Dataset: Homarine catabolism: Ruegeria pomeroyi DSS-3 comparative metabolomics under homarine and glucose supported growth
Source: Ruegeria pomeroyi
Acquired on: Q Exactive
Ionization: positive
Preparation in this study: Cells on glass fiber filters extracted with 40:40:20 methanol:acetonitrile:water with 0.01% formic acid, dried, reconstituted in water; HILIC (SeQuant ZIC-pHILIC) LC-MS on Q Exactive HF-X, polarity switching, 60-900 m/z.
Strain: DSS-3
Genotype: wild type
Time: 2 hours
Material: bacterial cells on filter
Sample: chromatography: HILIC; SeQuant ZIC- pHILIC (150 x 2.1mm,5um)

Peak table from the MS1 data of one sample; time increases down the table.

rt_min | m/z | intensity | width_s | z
23.93 | 123.0667 | 1.8e4 | 22 | -
23.93 | 104.9082 | 1.7e4 | 11 | -
23.93 | 223.0210 | 1.6e4 | 13 | -
23.95 | 101.0602 | 2.1e4 | 63 | -
23.95 | 143.1068 | 2.1e4 | 10 | -
23.95 | 287.0211 | 1.9e4 | 27 | -
23.95 | 178.9628 | 1.7e4 | 10 | -
23.95 | 216.0057 | 1.6e4 | 15 | -
23.96 | 173.0010 | 2.5e4 | 23 | -
23.96 | 396.9701 | 2.1e4 | 37 | -
23.96 | 156.9907 | 2.1e4 | 25 | -
23.96 | 199.1694 | 2.0e4 | 41 | -
23.96 | 218.9842 | 2.0e4 | 11 | -
23.96 | 240.1425 | 1.7e4 | 38 | -
23.96 | 120.0908 | 1.7e4 | 17 | -
23.96 | 213.0774 | 1.6e4 | 13 | -
23.98 | 167.0129 | 7.1e4 | 121 | -
23.98 | 94.5460 | 6.4e4 | 22 | -
23.98 | 247.9833 | 4.9e4 | 109 | -
23.98 | 146.0813 | 2.0e4 | 22 | -
23.98 | 179.0105 | 1.9e4 | 27 | -
23.98 | 80.0268 | 1.9e4 | 67 | -
24.00 | 139.0978 | 8.9e4 | 6 | -
24.00 | 127.0503 | 3.5e4 | 14 | -
24.00 | 217.1072 | 3.5e4 | 77 | -
24.00 | 224.0550 | 2.8e4 | 58 | -
24.00 | 144.0430 | 1.9e4 | 11 | -
24.00 | 137.0711 | 1.7e4 | 26 | -
24.00 | 142.0864 | 1.5e4 | 25 | -
24.01 | 140.0670 | 4.5e4 | 63 | -
24.01 | 185.0234 | 2.7e4 | 34 | -
24.01 | 151.1118 | 2.0e4 | 25 | -
24.01 | 178.0141 | 1.9e4 | 12 | -
24.01 | 199.9963 | 1.6e4 | 7 | -
24.01 | 234.1336 | 1.6e4 | 7 | -
24.03 | 152.1282 | 2.5e4 | 51 | -
24.03 | 283.9540 | 2.2e4 | 5 | -
24.03 | 185.0577 | 2.2e4 | 27 | -
24.03 | 84.0814 | 1.8e4 | 9 | -
24.03 | 190.0499 | 1.7e4 | 16 | -
24.04 | 130.9330 | 4.0e4 | 9 | -
24.04 | 167.1068 | 2.7e4 | 27 | -
24.04 | 105.0744 | 2.6e4 | 20 | -
24.04 | 134.9990 | 2.6e4 | 8 | -
24.04 | 212.9861 | 2.4e4 | 29 | -
24.04 | 172.9585 | 2.1e4 | 52 | -
24.04 | 304.2483 | 1.9e4 | 15 | -
24.04 | 230.0847 | 1.8e4 | 8 | -
24.04 | 81.5213 | 1.7e4 | 8 | -
24.04 | 145.0280 | 1.7e4 | 9 | -
24.04 | 150.9766 | 1.6e4 | 11 | -
24.06 | 140.0045 | 3.6e4 | 78 | -
24.06 | 123.0807 | 2.4e4 | 17 | -
24.06 | 61.0506 | 2.3e4 | 24 | -
24.06 | 281.9707 | 1.7e4 | 20 | -
24.06 | 171.1380 | 1.6e4 | 28 | -
24.07 | 113.0601 | 2.6e4 | 59 | -
24.07 | 110.0092 | 2.3e4 | 11 | -
24.07 | 70.0408 | 1.7e4 | 20 | -
24.09 | 143.0552 | 3.6e4 | 63 | -
24.09 | 97.0514 | 2.6e4 | 9 | -
24.09 | 270.0115 | 1.9e4 | 21 | -
24.09 | 437.9965 | 1.8e4 | 14 | -
24.11 | 104.0496 | 3.6e4 | 55 | -
24.11 | 83.0382 | 3.0e4 | 26 | -
24.11 | 135.0667 | 1.9e4 | 11 | -
24.12 | 73.5325 | 3.5e4 | 20 | -
24.12 | 139.0503 | 2.8e4 | 8 | -
24.12 | 183.1017 | 2.8e4 | 43 | -
24.12 | 224.0550 | 2.8e4 | 19 | -
24.12 | 150.0663 | 2.4e4 | 34 | -
24.12 | 223.0583 | 2.2e4 | 23 | -
24.12 | 127.0754 | 1.9e4 | 8 | -
24.12 | 501.9139 | 1.7e4 | 6 | -
24.12 | 102.1282 | 1.6e4 | 7 | -
24.14 | 83.0152 | 6.6e4 | 79 | -
24.14 | 143.9969 | 2.2e4 | 42 | -
24.14 | 173.0810 | 2.1e4 | 6 | -
24.14 | 122.0604 | 1.7e4 | 29 | -
24.14 | 172.1082 | 1.5e4 | 6 | -
24.14 | 254.9991 | 1.5e4 | 5 | -
24.15 | 101.0281 | 2.8e4 | 16 | -
24.15 | 287.0211 | 2.3e4 | 7 | -
24.15 | 325.9604 | 2.2e4 | 11 | -
24.15 | 198.1490 | 1.7e4 | 7 | -
24.17 | 84.0120 | 8.4e4 | 68 | -
24.17 | 101.9847 | 3.3e4 | 103 | -
24.17 | 218.9842 | 1.8e4 | 8 | -
24.17 | 93.0705 | 1.7e4 | 6 | -
24.17 | 99.0674 | 1.5e4 | 8 | -
24.18 | 318.1121 | 2.9e4 | 86 | -
24.18 | 302.9985 | 2.4e4 | 19 | -
24.18 | 115.0757 | 2.3e4 | 23 | -
24.18 | 108.0580 | 1.9e4 | 7 | -
24.18 | 289.9841 | 1.6e4 | 14 | -
24.20 | 203.9935 | 3.9e4 | 78 | -
24.20 | 168.1132 | 2.3e4 | 9 | -
24.20 | 114.5587 | 2.1e4 | 9 | -
24.22 | 160.0623 | 6.2e4 | 35 | -
24.22 | 99.0409 | 3.7e4 | 36 | -
